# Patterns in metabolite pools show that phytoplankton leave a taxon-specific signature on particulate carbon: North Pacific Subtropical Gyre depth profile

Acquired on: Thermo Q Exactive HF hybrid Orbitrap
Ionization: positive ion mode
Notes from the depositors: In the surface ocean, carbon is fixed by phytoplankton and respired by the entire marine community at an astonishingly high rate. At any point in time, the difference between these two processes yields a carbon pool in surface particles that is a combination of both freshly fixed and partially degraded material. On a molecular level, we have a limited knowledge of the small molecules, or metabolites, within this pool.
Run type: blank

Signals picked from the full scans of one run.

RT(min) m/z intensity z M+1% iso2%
7.16 768.403 7.0e4 - - -
7.16 663.271 6.0e4 2 69 -
7.17 215.090 7.1e4 - - -
7.19 156.991 4.6e5 - - -
7.19 303.884 1.5e5 - - -
7.19 131.035 8.5e4 - - -
7.19 141.984 6.9e4 - - -
7.19 275.889 6.1e4 - - -
7.20 170.470 9.4e4 - - -
7.21 686.292 7.4e4 1 36 -
7.21 694.278 5.1e4 2 60 -
7.21 230.175 7.8e4 - - -
7.21 212.165 6.2e4 - - -
7.22 190.983 9.5e4 - - -
7.22 757.326 7.5e4 1 49 -
7.22 598.257 5.5e4 2 82 -
7.23 227.604 7.9e4 2 36 -
7.23 132.035 7.0e4 - - -
7.23 109.524 5.4e4 - - -
7.24 156.991 3.8e5 - - -
7.24 131.035 6.6e4 - - -
7.24 158.154 4.4e5 1 10 -
7.24 419.207 1.2e5 1 23 -
7.25 136.062 3.1e5 - - -
7.25 141.047 1.7e5 - - -
7.25 412.291 6.4e4 - - -
7.26 287.141 5.6e4 - - -
7.27 111.020 2.5e5 - - -
7.27 321.170 5.0e4 - - -
7.28 141.047 1.6e5 - - -
7.30 728.303 5.1e4 2 80 -
7.32 421.223 3.7e5 1 25 -
7.32 403.212 1.5e5 1 25 -
7.32 438.249 6.9e4 1 25 -
7.32 271.115 5.8e4 - - -
7.32 131.035 6.2e4 - - -
7.33 156.991 1.4e5 - - -
7.33 640.319 1.1e5 1 36 -
7.34 319.212 5.0e4 - - -
7.35 136.062 5.8e5 - - -
